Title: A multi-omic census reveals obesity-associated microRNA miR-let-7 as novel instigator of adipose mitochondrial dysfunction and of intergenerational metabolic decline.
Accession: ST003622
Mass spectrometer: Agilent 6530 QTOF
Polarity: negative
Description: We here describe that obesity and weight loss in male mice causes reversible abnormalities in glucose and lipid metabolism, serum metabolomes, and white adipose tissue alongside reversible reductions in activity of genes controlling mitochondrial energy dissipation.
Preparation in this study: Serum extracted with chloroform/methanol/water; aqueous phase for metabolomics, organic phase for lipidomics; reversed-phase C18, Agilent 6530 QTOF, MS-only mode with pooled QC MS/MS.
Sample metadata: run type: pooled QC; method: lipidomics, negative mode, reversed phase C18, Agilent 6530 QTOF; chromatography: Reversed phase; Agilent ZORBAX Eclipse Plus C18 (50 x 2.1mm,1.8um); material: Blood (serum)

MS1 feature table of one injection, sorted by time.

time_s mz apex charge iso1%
227 195.079 1.2e3 - -
228 227.128 2.1e3 - -
228 283.033 1.4e3 - -
228 778.516 2.1e3 - -
228 277.186 1.6e3 - -
228 792.578 1.6e3 1 49
228 794.563 1.1e3 - -
229 709.019 1.8e3 - -
229 217.122 1.7e3 - -
229 160.975 1.3e3 - -
229 621.005 1.2e3 - -
230 158.938 1.2e3 - -
231 389.291 2.4e3 - -
231 673.449 1.4e3 1 41
232 555.288 1.4e3 - -
233 179.054 1.4e3 - -
233 817.502 1.6e3 - -
233 283.038 1.4e3 - -
233 831.507 1.2e3 - -
233 311.166 1.1e3 - -
234 807.502 2.6e3 1 51
234 101.002 1.9e3 - -
234 300.008 1.1e3 - -
234 241.218 1.6e3 - -
234 388.027 1.4e3 - -
235 606.364 1.7e3 - -
235 181.071 1.5e3 - -
235 865.505 1.4e3 1 46
235 703.003 1.4e3 - -
235 685.392 1.2e3 - -
235 714.502 2.8e3 1 49
235 657.365 1.3e3 1 41
235 635.489 1.1e3 - -
236 113.071 2.8e3 - -
236 422.141 1.5e3 - -
236 441.258 1.1e3 - -
236 762.509 1.9e3 1 65
237 359.294 2.0e3 1 36
237 633.033 1.6e3 - -
237 225.009 1.5e3 - -
237 874.587 2.9e3 1 66
237 738.506 2.6e3 1 53
237 875.586 1.7e3 - -
237 455.010 1.1e3 - -
238 627.017 2.5e3 - -
238 373.012 1.7e3 - -
238 165.040 2.4e3 - -
238 225.058 2.3e3 - -
238 203.029 1.2e3 - -
239 130.944 1.8e3 - -
239 793.165 1.7e3 1 64
239 146.970 1.1e3 - -
239 403.121 1.1e3 - -
239 313.078 3.2e3 1 22
239 551.031 2.7e3 - -
239 240.061 2.3e3 - -
240 225.061 2.0e3 - -
240 241.057 1.7e3 - -
240 423.140 1.2e3 - -
240 138.020 1.6e3 - -
240 335.034 1.4e3 - -
240 815.553 1.3e3 1 59
241 901.544 1.7e3 1 61
241 223.140 1.5e3 - -
241 158.938 1.1e3 - -
242 655.423 1.7e3 1 63
242 225.005 1.6e3 - -
242 763.553 1.8e3 - -
242 283.034 1.4e3 - -
242 417.035 1.1e3 - -
243 740.521 2.7e3 1 48
243 626.482 2.0e3 1 64
243 374.992 1.9e3 - -
243 762.547 1.4e3 - -
243 203.031 1.2e3 - -
244 666.470 3.0e3 1 46
244 101.002 2.2e3 - -
244 621.000 1.5e3 - -
244 719.485 1.2e3 - -
244 300.007 1.1e3 - -
244 1079.524 1.1e3 1 61
245 997.524 1.8e3 1 49
245 233.026 1.3e3 - -
245 1081.698 3.0e3 1 49
245 239.092 2.9e3 - -
246 765.528 2.3e3 - -
246 788.521 2.2e3 1 75
246 146.976 1.3e3 - -
247 335.294 2.1e3 - -
247 1079.680 1.5e3 - -
247 195.086 1.3e3 - -
247 203.027 1.2e3 - -
247 1103.528 2.9e3 1 63
247 1225.741 2.1e3 1 72
247 269.246 2.1e3 - -
247 269.087 1.4e3 - -
247 983.009 1.3e3 - -
247 646.503 1.2e3 - -
248 309.175 3.3e3 - -
248 423.327 3.1e3 1 32
248 686.519 2.7e3 1 51
248 918.609 2.7e3 1 62
248 397.226 1.8e3 - -
248 1015.507 1.7e3 1 56
248 419.236 1.1e3 - -
248 421.157 3.3e3 - -
248 1119.496 1.7e3 1 61
248 311.169 1.6e3 - -
248 241.218 1.6e3 - -
248 963.521 1.4e3 1 65
248 441.251 1.3e3 - -
248 417.320 1.1e3 - -
249 1037.495 1.7e3 1 80
249 1185.525 1.3e3 1 70
249 277.183 2.5e3 - -
249 305.216 2.4e3 - -
249 319.229 1.3e3 - -
249 1185.538 1.1e3 - -
250 155.001 1.7e3 - -
250 718.545 1.7e3 1 69
250 397.330 2.4e3 1 29
250 253.031 1.8e3 - -
250 225.009 1.7e3 - -
250 684.485 1.6e3 - -
250 313.078 1.3e3 - -
251 422.137 2.2e3 - -
251 225.004 2.2e3 - -
251 795.520 1.4e3 1 59
251 819.519 1.7e3 - -
251 685.516 1.5e3 - -
251 1005.578 1.4e3 - -
251 335.032 1.1e3 - -
252 239.089 3.2e3 - -
252 291.007 2.2e3 - -
252 999.564 1.2e3 - -
252 941.537 3.2e3 1 65
252 217.122 1.7e3 - -
253 388.028 1.4e3 - -
253 134.047 1.2e3 - -
253 383.347 1.1e3 - -
253 1001.610 3.3e3 1 60
253 462.369 1.7e3 - -
253 203.029 1.3e3 - -
253 233.029 1.3e3 - -
254 862.547 1.6e3 - -
254 461.362 2.9e3 - -
254 283.033 1.3e3 - -
255 401.135 1.7e3 - -
255 337.231 2.1e3 - -
255 171.097 1.6e3 - -
255 378.095 1.1e3 - -
256 319.230 1.1e3 - -
256 490.281 1.1e3 - -
256 403.121 1.4e3 - -
257 907.534 2.7e3 1 56
257 1047.546 2.1e3 1 63
257 197.049 1.9e3 - -
257 121.031 1.8e3 - -
257 269.092 1.5e3 - -
257 1129.542 1.4e3 1 71
257 160.059 1.2e3 - -
257 712.535 1.7e3 1 51
257 827.508 1.3e3 1 68
257 335.037 1.2e3 - -
258 829.566 1.9e3 1 65
258 779.587 1.6e3 1 57
258 613.481 1.3e3 - -
258 762.534 1.2e3 - -
258 911.571 1.1e3 - -
258 423.146 1.6e3 - -
259 225.009 1.7e3 - -
259 495.366 1.7e3 - -
259 793.507 1.1e3 1 77
259 197.052 1.6e3 - -
260 847.537 2.4e3 - -
260 769.503 2.0e3 1 52
260 253.033 1.4e3 - -
260 777.575 3.3e3 1 52
260 628.497 3.0e3 - -
260 878.618 1.6e3 - -
260 223.139 1.4e3 - -
260 589.455 1.2e3 - -
261 225.004 2.2e3 - -
261 423.149 1.5e3 - -
262 545.014 3.1e3 - -
262 848.540 1.7e3 - -
262 61.989 3.2e3 - -
262 217.122 1.7e3 - -
262 917.541 1.6e3 1 54
262 158.937 1.1e3 - -
263 113.071 2.7e3 - -
263 225.006 2.0e3 - -
263 101.933 1.7e3 - -
263 337.227 1.9e3 - -
263 374.994 1.7e3 - -
263 358.998 1.4e3 - -
263 411.346 1.1e3 - -
264 917.536 1.9e3 1 43
264 422.140 1.9e3 - -
264 953.541 1.2e3 1 77
264 867.548 1.1e3 1 72
265 742.538 2.4e3 1 55
265 772.522 1.3e3 - -
265 160.975 1.2e3 - -
265 221.003 1.1e3 - -
265 721.501 2.2e3 1 47
265 377.096 1.1e3 - -
266 873.542 2.5e3 - -
266 736.513 1.3e3 - -
266 171.098 1.3e3 - -
266 269.088 1.2e3 - -
266 195.085 1.2e3 - -
267 393.296 2.4e3 1 27
267 423.145 1.5e3 - -
267 461.363 3.3e3 1 39
267 892.551 1.4e3 1 55
267 785.576 1.3e3 1 60
267 397.337 1.1e3 - -
268 822.593 3.3e3 1 68
268 766.537 2.1e3 1 67
268 233.029 1.6e3 - -
268 874.582 2.3e3 1 51
268 715.036 1.1e3 - -
268 146.971 1.1e3 - -
269 791.543 1.5e3 1 74
269 139.008 1.1e3 - -
270 983.010 1.6e3 - -
270 285.181 1.5e3 - -
271 195.080 1.4e3 - -
271 867.186 1.2e3 - -
271 868.184 1.1e3 - -
271 165.041 1.5e3 - -
271 225.060 1.5e3 - -
271 283.036 1.4e3 - -
271 869.183 1.4e3 1 55
271 712.919 1.3e3 1 54
272 870.551 2.1e3 - -
272 913.583 2.0e3 1 62
272 373.013 1.8e3 - -
272 897.552 1.8e3 - -
272 712.922 1.4e3 1 50
272 197.050 2.0e3 - -
272 869.550 1.1e3 - -
273 291.008 2.3e3 - -
273 224.025 2.7e3 - -
273 419.311 1.9e3 - -
273 873.553 1.8e3 - -
273 417.036 1.1e3 - -
274 340.126 1.7e3 - -
274 253.032 1.6e3 - -
274 269.088 1.6e3 - -
274 335.034 1.6e3 - -
274 203.031 1.2e3 - -
274 756.560 1.2e3 - -
274 363.252 1.2e3 - -
274 335.218 1.2e3 - -
274 1165.582 1.2e3 1 73
274 400.145 3.1e3 - -
274 1083.577 1.9e3 1 49
274 1089.594 1.7e3 1 59
274 423.136 1.2e3 - -
275 1007.590 3.0e3 1 70
275 737.536 2.7e3 1 63
275 819.540 1.4e3 - -
275 1171.597 1.3e3 - -
275 1464.150 1.2e3 1 77
275 1165.573 1.2e3 1 71
275 919.569 3.3e3 - -
275 1001.572 2.1e3 1 44
275 181.070 2.0e3 - -
275 401.137 1.5e3 - -
275 696.539 1.3e3 - -
275 482.150 1.2e3 - -
276 337.232 2.2e3 - -
276 813.548 2.1e3 - -
276 873.541 2.0e3 - -
276 181.068 1.9e3 - -
276 792.535 1.7e3 - -
276 352.213 1.5e3 - -
276 288.021 1.3e3 - -
276 821.567 1.1e3 - -
276 860.597 2.0e3 - -
276 179.056 1.8e3 - -
276 375.177 1.8e3 - -
276 1330.063 1.6e3 1 100
276 1025.553 1.5e3 1 59
277 774.544 1.6e3 - -
277 521.380 1.5e3 - -
277 219.005 1.1e3 - -
277 744.560 2.7e3 1 47
277 684.538 2.5e3 1 49
277 462.363 2.0e3 - -
277 555.439 1.3e3 1 48
278 776.583 2.0e3 1 62
278 718.570 1.3e3 - -
278 798.535 1.6e3 - -
278 1256.003 1.5e3 1 99
278 799.540 1.4e3 - -
278 1588.117 1.2e3 1 98
279 1051.562 1.9e3 - -
279 411.349 1.2e3 - -
279 849.553 1.1e3 - -
280 945.534 1.2e3 - -
280 455.110 1.1e3 - -
280 454.117 2.5e3 - -
280 1021.526 2.0e3 1 50
280 779.559 2.0e3 1 60
280 792.859 1.6e3 - -
280 754.540 1.3e3 - -
281 806.596 2.0e3 1 59
281 894.926 1.2e3 - -
281 991.553 1.1e3 - -
281 850.562 1.1e3 - -
281 1147.525 2.5e3 1 63
281 1148.526 1.7e3 1 45
281 217.121 1.7e3 - -
281 1229.529 1.2e3 - -
282 1647.990 1.7e3 1 33
282 997.562 1.5e3 - -
282 520.909 1.5e3 - -
282 656.886 1.3e3 - -
282 805.983 2.7e3 - -
282 983.013 1.7e3 2 96
282 898.566 1.3e3 - -
282 254.219 1.1e3 - -
283 777.556 2.9e3 1 44
283 239.090 2.8e3 - -
283 764.548 2.8e3 1 50
283 1132.559 2.1e3 1 46
283 1213.558 1.5e3 1 74
283 711.516 3.2e3 - -
284 559.470 3.3e3 1 49
284 121.031 1.8e3 - -
284 411.347 1.5e3 - -
284 254.220 1.5e3 - -
285 978.569 2.1e3 1 55
285 367.356 1.4e3 - -
285 979.572 1.3e3 - -
285 945.566 1.4e3 - -
285 857.569 1.2e3 - -
286 659.512 3.0e3 1 46
286 269.246 2.2e3 - -
286 917.604 1.8e3 - -
286 499.171 2.3e3 - -
286 447.205 1.4e3 - -
286 431.171 1.3e3 - -
286 285.180 1.2e3 - -
286 769.546 1.2e3 - -
287 874.556 1.6e3 - -
287 160.977 1.2e3 - -
287 313.079 1.2e3 - -
287 225.005 2.4e3 - -
287 746.575 2.0e3 - -
287 655.525 1.8e3 - -
287 130.944 1.7e3 - -
287 101.933 1.7e3 - -
287 391.180 1.7e3 - -
287 321.216 1.4e3 - -
287 625.482 1.2e3 - -
287 261.059 1.1e3 - -
288 325.183 3.1e3 - -
288 381.230 2.1e3 - -
288 161.048 2.1e3 - -
288 169.013 1.7e3 - -
288 485.277 1.6e3 - -
288 533.376 1.5e3 - -
288 747.555 1.4e3 - -
288 110.976 1.4e3 - -
288 165.041 1.3e3 - -
288 187.019 1.2e3 - -
288 493.367 1.2e3 - -
288 790.527 3.1e3 - -
288 373.012 3.0e3 - -
288 276.992 3.0e3 - -
288 359.186 2.9e3 - -
288 224.030 2.8e3 - -
288 855.540 2.6e3 - -
288 538.998 2.6e3 - -
288 128.034 2.5e3 - -
288 161.046 2.3e3 - -
288 186.039 2.1e3 - -
288 335.219 2.0e3 - -
288 105.017 1.9e3 - -
288 764.557 1.9e3 - -
288 339.199 1.8e3 - -
288 377.095 1.8e3 - -
288 403.126 1.7e3 - -
288 215.037 1.7e3 - -
288 202.034 1.6e3 - -
288 242.066 1.6e3 - -
288 446.370 1.5e3 - -
288 837.553 1.5e3 - -
288 361.131 1.5e3 - -
288 203.032 1.5e3 - -
288 740.530 1.5e3 - -
288 869.584 1.4e3 - -
288 435.179 1.4e3 - -
288 426.365 1.3e3 - -
288 361.235 1.3e3 - -
288 296.097 1.2e3 - -
